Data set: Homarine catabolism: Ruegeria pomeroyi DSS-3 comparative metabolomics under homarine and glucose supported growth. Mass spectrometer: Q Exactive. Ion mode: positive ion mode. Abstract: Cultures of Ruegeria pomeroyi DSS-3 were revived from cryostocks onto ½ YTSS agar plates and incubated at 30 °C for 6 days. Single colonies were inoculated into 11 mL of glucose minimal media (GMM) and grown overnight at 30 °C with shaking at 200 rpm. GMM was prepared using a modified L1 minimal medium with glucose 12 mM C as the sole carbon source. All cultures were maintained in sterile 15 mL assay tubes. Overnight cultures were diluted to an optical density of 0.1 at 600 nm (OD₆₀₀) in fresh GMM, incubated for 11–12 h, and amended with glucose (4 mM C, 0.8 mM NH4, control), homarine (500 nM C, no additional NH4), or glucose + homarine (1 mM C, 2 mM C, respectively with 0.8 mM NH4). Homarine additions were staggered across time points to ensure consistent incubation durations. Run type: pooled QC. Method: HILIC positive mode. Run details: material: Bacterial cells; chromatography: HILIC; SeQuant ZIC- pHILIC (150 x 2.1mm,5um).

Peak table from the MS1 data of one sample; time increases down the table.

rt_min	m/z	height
1.81	105.0450	3.8e4
1.84	417.2276	2.2e4
1.84	332.1853	2.0e4
1.85	165.1120	3.3e4
1.85	135.1015	6.7e4
1.85	160.1330	3.4e4
1.85	142.0973	2.9e4
1.86	289.1277	5.7e4
1.86	157.1415	4.3e4
1.86	108.0810	6.5e4
1.86	380.1547	6.4e4
1.86	158.1174	5.6e4
1.86	117.0548	4.6e4
1.86	182.1386	2.1e4
1.87	158.0963	2.9e4
1.87	329.1204	3.5e4
1.87	302.1845	2.3e4
1.88	308.1336	2.2e4
1.88	141.0909	2.1e4
1.88	190.0319	1.6e5
1.88	134.0901	4.3e4
1.88	345.2310	4.2e4
1.88	105.0449	3.8e4
1.88	327.2010	2.7e4
1.88	298.1564	2.3e4
1.88	207.0585	7.9e4
1.89	146.1174	1.3e5
1.90	191.0305	4.6e4
1.90	324.1652	4.2e4
1.90	152.1068	3.0e4
1.91	301.2047	2.9e4
1.91	144.0806	2.7e4
1.91	134.0964	2.4e4
1.92	356.1912	5.0e4
1.92	343.2950	4.3e4
1.92	125.0597	2.0e4
1.92	192.1746	1.9e4
1.93	283.1749	6.8e4
1.93	233.1016	6.3e4
1.93	179.1276	2.1e4
1.94	105.0449	3.7e4
1.94	198.1487	5.2e4
1.94	148.1057	2.7e4
1.94	225.1168	2.3e4
1.95	125.0961	3.0e4
1.95	168.1018	2.7e4
1.95	85.0653	2.1e4
1.96	273.0941	4.5e4
1.96	268.1389	3.1e4
1.96	209.1381	2.5e4
1.97	143.1065	6.9e4
1.97	236.1126	4.3e4
1.97	193.1272	3.7e4
1.97	130.0651	2.6e4
1.97	197.1221	9.5e4
1.98	126.0913	3.0e4
1.99	192.1593	8.0e4
1.99	105.0449	3.7e4
2.00	229.1909	4.4e4
2.00	149.0959	2.5e4
2.00	248.2217	6.2e4
2.00	185.1171	4.8e4
2.00	338.1439	2.2e4
2.00	167.1065	9.5e4
2.00	225.1097	3.8e4
2.00	105.0449	3.6e4
2.00	199.0400	3.6e4
2.00	150.0851	2.2e4
2.01	296.1699	1.3e5
2.01	256.1752	9.9e4
2.01	326.2169	5.7e4
2.02	134.0633	1.9e4
2.02	273.1887	4.8e4
2.02	84.0813	2.3e4
2.02	240.1517	2.3e4
2.03	116.1071	5.9e4
2.03	297.1735	1.9e4
2.04	194.0807	2.5e4
2.05	382.1703	3.3e4
2.06	226.1281	3.3e4
2.06	107.9670	2.6e4
2.06	296.1410	2.5e4
2.06	335.1333	2.1e4
2.06	111.0442	2.0e4
2.06	128.1070	2.9e4
2.07	370.1703	1.3e5
2.07	85.0765	5.6e4
2.07	105.0448	3.3e4
2.07	384.3579	2.5e4
2.07	174.1487	3.3e4
2.08	164.0836	4.5e4
2.09	240.0863	1.4e5
2.09	135.1014	5.4e4
2.09	152.1280	5.4e4
2.09	238.1645	2.9e4
2.09	117.0911	2.1e4
2.09	182.1902	2.1e4
2.09	117.1023	2.8e4
2.09	157.0831	2.5e4
2.10	290.1593	3.4e4
2.10	285.1373	2.1e4
2.11	289.0889	8.5e4
2.11	246.2060	1.4e5
2.11	312.2012	1.3e5
2.11	89.0601	1.3e5
2.11	341.0925	3.0e4
2.12	267.1071	9.1e4
2.12	174.1123	5.0e4
2.12	232.1540	2.9e4
2.12	358.2067	2.4e4
2.12	165.1120	2.2e4
2.12	312.1648	8.3e4
2.12	96.0811	4.0e4
2.12	176.1280	3.5e4
2.12	342.2018	2.6e4
2.13	240.1802	5.3e4
2.13	315.1575	2.1e4
2.13	177.1119	1.6e5
2.14	214.1533	2.0e4
2.14	164.1006	2.0e4
2.14	209.1220	1.1e5
2.14	261.1206	9.1e4
2.14	181.1270	5.3e4
2.14	155.1177	4.6e4
2.14	105.0449	3.8e4
2.14	229.1544	2.4e4
2.15	284.1964	6.9e4
2.15	124.0757	5.6e4
2.17	138.0912	1.4e5
2.17	300.1648	7.1e4
2.17	109.0762	3.5e4
2.17	281.1227	2.8e4
2.17	298.1490	6.6e4
2.17	283.1383	4.2e4
2.18	229.0469	2.4e4
2.19	191.0912	8.2e4
2.19	133.0760	3.5e4
2.19	236.1490	2.4e4
2.19	105.0549	2.3e4
2.19	173.0807	2.7e4
2.19	87.0445	2.0e4
2.20	213.1169	9.4e4
2.20	129.1022	4.5e4
2.20	208.1178	4.3e4
2.20	217.1069	4.7e4
2.20	181.0258	4.0e4
2.20	227.1750	5.0e4
2.20	138.0661	3.0e4
2.21	286.1491	4.9e4
2.21	252.1438	2.2e4
2.21	126.0549	1.3e5
2.21	203.1387	4.3e4
2.21	299.1625	3.1e4
2.22	185.1171	4.2e4
2.22	271.0785	2.4e4
2.22	215.1388	2.1e4
2.22	187.1439	2.0e4
2.22	142.1225	9.2e4
2.22	342.1756	6.5e4
2.22	292.1386	6.0e4
2.22	359.2423	5.9e4
2.22	269.0628	5.8e4
2.22	229.0705	5.6e4
2.22	155.1064	5.0e4
2.22	316.1967	4.6e4
2.22	228.0975	4.5e4
2.22	166.0861	4.4e4
2.22	116.0166	4.3e4
2.22	268.1386	4.2e4
2.22	161.0807	3.5e4
2.22	174.0548	3.4e4
2.22	155.0701	3.2e4
2.22	326.1440	2.7e4
2.22	360.2477	2.6e4
2.22	261.0959	2.3e4
2.22	260.1602	2.2e4
2.22	165.1385	1.9e4
2.23	99.0444	1.5e5
2.23	315.1901	1.3e5
2.23	90.0554	1.2e5
2.23	89.0602	9.7e4
2.23	872.3321	7.4e4
2.23	245.0629	7.3e4
2.23	152.0704	7.2e4
2.23	240.1075	4.8e4
2.23	219.1224	4.8e4
2.23	279.1336	4.6e4
2.23	223.0809	4.6e4
2.23	134.0902	4.5e4
2.23	254.1231	4.1e4
2.23	136.0998	3.8e4
2.23	144.1018	3.5e4
2.23	117.0547	3.2e4
2.23	124.1121	3.2e4
2.23	112.0759	2.7e4
2.23	268.1793	2.1e4
2.23	228.1227	2.0e4
2.23	192.0955	1.3e5
2.23	138.0548	9.4e4
2.23	253.1279	3.7e4
